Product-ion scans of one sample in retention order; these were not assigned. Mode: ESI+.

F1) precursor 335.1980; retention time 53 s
'59.0624': 83,
'91.0544': 5,
'119.0876': 14,
'149.0215': 5,
'195.0344': 12,
'209.0243': 4,
'216.9417': 4,
'234.9527': 4,
'256.9633': 14,
'274.9713': 5,
'275.1479': 6,
'318.2121': 3,
'335.1976': 100

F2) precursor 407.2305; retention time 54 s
'59.0623': 41,
'195.0354': 4,
'224.0632': 2,
'286.9746': 7,
'347.0192': 7,
'347.1447': 2,
'347.1808': 2,
'390.2221': 2,
'390.2672': 7,
'407.2308': 100

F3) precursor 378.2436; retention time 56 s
'99.0442': 3,
'115.0705': 3,
'119.0831': 6,
'135.0784': 4,
'248.1453': 4,
'256.9643': 20,
'257.9667': 16,
'274.9767': 10,
'275.9699': 4,
'276.9331': 4,
'315.1702': 3,
'315.1877': 3,
'343.2289': 6,
'360.1566': 5,
'361.1466': 3,
'361.1776': 46,
'361.2311': 3,
'378.2416': 100

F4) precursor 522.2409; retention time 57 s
'105.0696': 14,
'119.0488': 9,
'260.9900': 9,
'265.1060': 11,
'337.0209': 12,
'385.1663': 17,
'393.0845': 45,
'449.1466': 100,
'505.2215': 53

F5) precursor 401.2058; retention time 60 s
'59.0628': 100,
'296.9540': 11,
'300.1552': 4,
'340.9553': 10,
'366.2966': 5,
'384.3158': 5,
'401.2060': 87

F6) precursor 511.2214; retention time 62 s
'91.0554': 6,
'119.0835': 14,
'195.0295': 3,
'215.0480': 7,
'275.0721': 7,
'315.0966': 3,
'324.8829': 2,
'333.1250': 3,
'390.9707': 9,
'393.1463': 35,
'393.1868': 4,
'429.2981': 3,
'433.1823': 9,
'511.2231': 100

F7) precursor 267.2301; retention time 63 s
'80.9753': 5,
'98.9845': 100,
'109.1001': 7,
'146.9219': 4,
'155.0466': 21,
'191.1761': 4,
'211.1065': 21,
'231.2132': 7,
'267.2339': 21

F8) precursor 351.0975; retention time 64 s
'59.0624': 6,
'59.0700': 4,
'119.0849': 5,
'120.0863': 1,
'174.1053': 1,
'193.0596': 2,
'277.0852': 16,
'293.0043': 8,
'334.1868': 17,
'351.0944': 100

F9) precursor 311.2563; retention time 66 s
'135.0836': 6,
'135.1208': 7,
'137.0949': 10,
'145.0995': 6,
'147.1102': 6,
'175.1178': 9,
'177.1286': 6,
'197.1257': 7,
'232.9839': 15,
'251.1708': 6,
'266.1844': 6,
'275.2354': 12,
'292.9988': 6,
'293.2036': 11,
'293.2225': 6,
'293.2493': 26,
'294.1766': 100,
'294.2051': 12

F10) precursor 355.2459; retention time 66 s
'55.0564': 6,
'59.0630': 24,
'95.0875': 6,
'119.0872': 19,
'129.0605': 7,
'135.0822': 13,
'143.0869': 15,
'144.0871': 23,
'149.1370': 11,
'205.1713': 9,
'223.1292': 10,
'234.9861': 13,
'256.9690': 7,
'337.2667': 8,
'338.1815': 100,
'338.2659': 16,
'338.2958': 12,
'355.2494': 12

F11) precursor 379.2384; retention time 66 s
'59.0633': 94,
'73.0656': 4,
'149.0222': 7,
'196.9451': 4,
'214.9556': 36,
'232.9615': 5,
'256.9660': 10,
'258.9382': 5,
'258.9644': 16,
'275.0141': 10,
'276.9728': 4,
'296.9569': 6,
'318.9695': 4,
'319.0047': 7,
'361.2708': 5,
'362.2842': 4,
'379.2370': 100

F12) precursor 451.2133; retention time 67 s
'59.0624': 27,
'116.9713': 2,
'195.0357': 5,
'306.8798': 4,
'390.9690': 7,
'391.2123': 8,
'393.2691': 6,
'434.1965': 14,
'451.2136': 100

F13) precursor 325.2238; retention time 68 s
'59.0627': 100,
'226.1770': 4,
'265.1527': 6,
'307.2628': 15,
'325.2247': 33

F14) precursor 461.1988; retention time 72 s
'116.9705': 13,
'195.0356': 100,
'341.1951': 4

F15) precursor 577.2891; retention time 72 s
'59.0631': 12,
'104.1095': 1,
'184.0717': 5,
'195.0361': 7,
'374.9323': 4,
'456.9341': 3,
'509.1718': 6,
'519.3370': 9,
'577.2932': 100

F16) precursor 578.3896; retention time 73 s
'184.0732': 46,
'520.3387': 100,
'578.3915': 10

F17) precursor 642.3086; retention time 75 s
'104.1068': 3,
'282.0453': 2,
'296.0648': 2,
'343.1936': 12,
'448.3480': 1,
'463.1915': 1,
'467.1768': 1,
'477.1779': 1,
'479.1839': 6,
'523.2126': 6,
'526.2632': 8,
'530.7411': 2,
'558.2988': 1,
'580.4396': 2,
'582.2861': 26,
'612.2998': 1,
'640.2599': 1,
'642.3040': 100

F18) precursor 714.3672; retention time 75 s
'184.0725': 14,
'502.3257': 5,
'520.3370': 100,
'714.3660': 16

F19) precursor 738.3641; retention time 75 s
'184.0728': 10,
'526.3284': 6,
'544.3370': 100,
'738.3718': 14

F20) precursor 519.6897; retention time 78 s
'104.1078': 17,
'125.0085': 17,
'184.0718': 100,
'184.0940': 5,
'337.2735': 15,
'478.3126': 8,
'501.3280': 8,
'502.3214': 61,
'502.3449': 8

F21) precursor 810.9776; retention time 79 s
'89.0579': 2,
'104.1096': 3,
'133.0854': 4,
'247.2059': 2,
'291.2274': 4,
'479.1772': 3,
'502.3232': 2,
'520.3433': 3,
'521.3351': 2,
'539.3106': 3,
'544.3378': 3,
'551.3091': 3,
'558.3040': 8,
'559.2922': 1,
'582.2895': 4,
'667.3728': 2,
'793.5295': 15,
'810.9766': 100

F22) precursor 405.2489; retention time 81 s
'57.0729': 8,
'207.1359': 4,
'291.1933': 26,
'303.1810': 69,
'321.1912': 4,
'375.2500': 82,
'405.2492': 100

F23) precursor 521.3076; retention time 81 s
'86.0977': 6,
'104.1080': 26,
'105.1112': 7,
'124.9998': 9,
'184.0731': 100,
'185.0761': 34,
'338.2755': 5,
'502.3275': 5,
'503.3302': 55,
'519.6752': 5

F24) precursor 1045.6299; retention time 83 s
'520.3376': 100,
'544.3369': 26,
'1045.6295': 65

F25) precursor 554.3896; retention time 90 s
'184.0733': 48,
'496.3384': 100,
'554.3896': 11

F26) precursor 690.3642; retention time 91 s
'184.0733': 21,
'478.3273': 4,
'496.3379': 100,
'690.3668': 16

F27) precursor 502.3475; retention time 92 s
'104.1076': 4,
'133.0861': 2,
'161.0175': 2,
'165.0905': 2,
'247.2051': 2,
'291.2304': 3,
'313.2733': 6,
'319.2830': 2,
'359.2071': 7,
'361.2719': 14,
'399.2483': 4,
'443.2730': 37,
'484.2783': 7,
'485.3451': 17,
'502.3479': 100

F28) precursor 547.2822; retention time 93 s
'86.0979': 5,
'104.1076': 18,
'124.9999': 6,
'184.0731': 100,
'185.0763': 21,
'528.3438': 5,
'529.3461': 33,
'547.2759': 6

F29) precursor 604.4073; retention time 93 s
'184.0732': 11,
'528.3431': 5,
'546.3539': 100,
'604.4064': 10

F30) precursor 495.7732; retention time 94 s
'86.0981': 4,
'104.1071': 23,
'125.0004': 6,
'184.0734': 100,
'313.2734': 8,
'478.3279': 33

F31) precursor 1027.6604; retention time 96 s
'184.0749': 2,
'459.2465': 4,
'478.3224': 4,
'496.3358': 28,
'518.3202': 11,
'519.3199': 3,
'546.3611': 3,
'991.6678': 45,
'1013.6532': 24,
'1014.6661': 4,
'1027.6602': 100

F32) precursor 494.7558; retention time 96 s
'104.1057': 37,
'184.0702': 83,
'421.2319': 100,
'450.2237': 26,
'476.3515': 80

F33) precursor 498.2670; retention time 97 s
'86.0978': 7,
'104.1083': 27,
'105.1114': 8,
'124.9996': 9,
'184.0735': 100,
'185.0770': 39,
'186.0783': 23,
'315.2801': 4,
'479.3336': 14,
'480.3307': 38

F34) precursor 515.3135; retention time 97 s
'86.0977': 1,
'104.1085': 12,
'162.9465': 3,
'184.0760': 1,
'192.9583': 1,
'240.0997': 2,
'313.2752': 5,
'419.1884': 2,
'419.2505': 1,
'431.1866': 3,
'449.1951': 2,
'475.2195': 2,
'476.7704': 2,
'478.2589': 3,
'478.3298': 17,
'485.7785': 6,
'513.6559': 2,
'515.3129': 100

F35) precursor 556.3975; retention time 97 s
'104.1079': 4,
'184.0721': 11,
'185.0761': 6,
'480.3374': 6,
'497.3410': 24,
'498.3434': 100,
'556.4027': 10

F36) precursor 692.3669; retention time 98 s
'104.1087': 6,
'184.0743': 10,
'185.0785': 5,
'496.3379': 13,
'497.3432': 41,
'498.3448': 100,
'527.8003': 5,
'528.3206': 7,
'632.2521': 8,
'692.3701': 18

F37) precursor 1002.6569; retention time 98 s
'496.3388': 30,
'518.3177': 16,
'991.6643': 100,
'1002.6545': 93

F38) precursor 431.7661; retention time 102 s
'59.0624': 7,
'104.1090': 4,
'112.9935': 4,
'116.9705': 5,
'184.0710': 31,
'192.9536': 5,
'195.0393': 4,
'240.1020': 6,
'295.1951': 5,
'367.1918': 100,
'371.1890': 20,
'431.7651': 72

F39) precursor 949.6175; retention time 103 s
'367.1951': 5,
'496.3382': 100,
'889.5442': 14,
'949.6242': 33

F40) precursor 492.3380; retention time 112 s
'86.0976': 1,
'125.0016': 1,
'163.0160': 2,
'251.0457': 7,
'307.1092': 10,
'363.1717': 25,
'419.2327': 17,
'433.2698': 4,
'475.2948': 27,
'492.3400': 100

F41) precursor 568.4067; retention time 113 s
'184.0732': 21,
'492.3447': 7,
'510.3549': 100,
'568.4081': 10

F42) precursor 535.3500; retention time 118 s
'104.1062': 5,
'105.0711': 3,
'105.1167': 3,
'119.0844': 10,
'120.0895': 3,
'195.0339': 3,
'254.9737': 2,
'263.1331': 4,
'264.1273': 3,
'341.2638': 6,
'384.1896': 3,
'398.1652': 2,
'398.2018': 3,
'475.2542': 10,
'475.2820': 6,
'476.2707': 23,
'518.2615': 43,
'535.3442': 100

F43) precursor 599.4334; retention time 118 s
'319.1933': 100,
'337.2031': 19,
'599.4305': 55

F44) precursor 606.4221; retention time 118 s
'184.0725': 11,
'325.2091': 10,
'326.2149': 7,
'530.3608': 5,
'548.3683': 100

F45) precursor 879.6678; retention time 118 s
'319.1960': 51,
'337.2034': 16,
'510.3515': 9,
'548.3010': 5,
'548.3232': 6,
'599.4301': 100

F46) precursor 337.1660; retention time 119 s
'59.0631': 8,
'124.9907': 5,
'153.0201': 6,
'156.9784': 7,
'165.0221': 5,
'170.9948': 20,
'179.0340': 7,
'185.0103': 13,
'216.9477': 7,
'217.0179': 9,
'225.0423': 9,
'239.0595': 8,
'279.0904': 26,
'302.2944': 9,
'319.1935': 100,
'320.2995': 22,
'335.1463': 10,
'337.1676': 93

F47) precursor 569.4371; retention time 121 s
'184.0729': 10,
'493.3472': 6,
'510.3544': 13,
'511.3587': 100

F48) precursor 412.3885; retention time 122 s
'59.0626': 90,
'217.0177': 21,
'218.0216': 21,
'232.9785': 6,
'293.0056': 6,
'352.0335': 4,
'353.2341': 5,
'377.3138': 6,
'395.2241': 5,
'395.3092': 11,
'412.3891': 100

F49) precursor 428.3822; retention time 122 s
'59.0623': 45,
'81.0817': 8,
'271.1536': 5,
'294.1852': 25,
'297.2383': 6,
'307.1916': 8,
'308.1946': 27,
'326.2250': 7,
'368.2166': 25,
'369.2092': 64,
'369.2347': 5,
'370.2144': 9,
'393.3441': 24,
'411.2647': 6,
'411.2841': 4,
'411.3184': 4,
'411.3442': 8,
'428.3826': 100

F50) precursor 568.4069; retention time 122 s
'184.0728': 12,
'374.3002': 5,
'492.3445': 6,
'510.3542': 100,
'568.4036': 11

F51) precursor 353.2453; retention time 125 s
'81.0716': 6,
'95.0863': 7,
'109.1019': 5,
'232.9829': 10,
'293.0063': 6,
'308.3016': 6,
'318.2874': 12,
'335.2993': 6,
'336.2968': 100,
'353.2440': 45

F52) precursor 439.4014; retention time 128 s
'59.0623': 23,
'214.9574': 4,
'239.1494': 12,
'240.1514': 13,
'277.2135': 4,
'319.1938': 100,
'337.2046': 17,
'376.3197': 5,
'379.2169': 16,
'422.3486': 5

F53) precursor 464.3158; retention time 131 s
'195.0316': 3,
'196.0440': 2,
'223.0699': 3,
'281.0479': 3,
'292.2982': 20,
'297.0720': 3,
'298.0876': 3,
'310.3164': 17,
'343.0093': 3,
'345.2061': 14,
'346.2099': 7,
'356.0714': 4,
'405.2420': 4,
'429.0773': 5,
'429.0899': 4,
'446.2975': 14,
'446.3235': 2,
'464.3100': 100

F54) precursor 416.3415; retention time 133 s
'59.0623': 11,
'99.0418': 6,
'295.1942': 38,
'296.1965': 100,
'299.1599': 6,
'313.2068': 10,
'314.2036': 45,
'332.2173': 6,
'355.1964': 4,
'356.2175': 24,
'356.2494': 5,
'374.2321': 11,
'381.3321': 8,
'399.2469': 22,
'399.2695': 5,
'399.3012': 5,
'399.3529': 5,
'416.3466': 27

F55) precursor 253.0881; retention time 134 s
'59.0631': 39,
'116.9679': 63,
'134.9782': 6,
'195.0355': 100,
'253.0885': 12

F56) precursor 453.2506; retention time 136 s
'319.1929': 100,
'337.2047': 15,
'393.2289': 27,
'453.2521': 33

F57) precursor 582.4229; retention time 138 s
'184.0735': 17,
'506.3569': 6,
'524.3685': 100,
'582.4198': 12

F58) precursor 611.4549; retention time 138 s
'295.1944': 100,
'313.2051': 42,
'355.2173': 11,
'551.4312': 97,
'569.4421': 17,
'611.4568': 20

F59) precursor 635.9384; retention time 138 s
'319.1963': 9,
'458.8004': 100,
'477.7768': 4,
'506.3555': 15,
'635.9391': 12

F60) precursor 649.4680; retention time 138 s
'319.1925': 52,
'337.2055': 10,
'393.0274': 2,
'393.2302': 24,
'649.4691': 100

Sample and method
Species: Mus musculus
This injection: genotype: db/db diabetic; health: diabetic; method: positive ion mode; material: Plasma
Dataset: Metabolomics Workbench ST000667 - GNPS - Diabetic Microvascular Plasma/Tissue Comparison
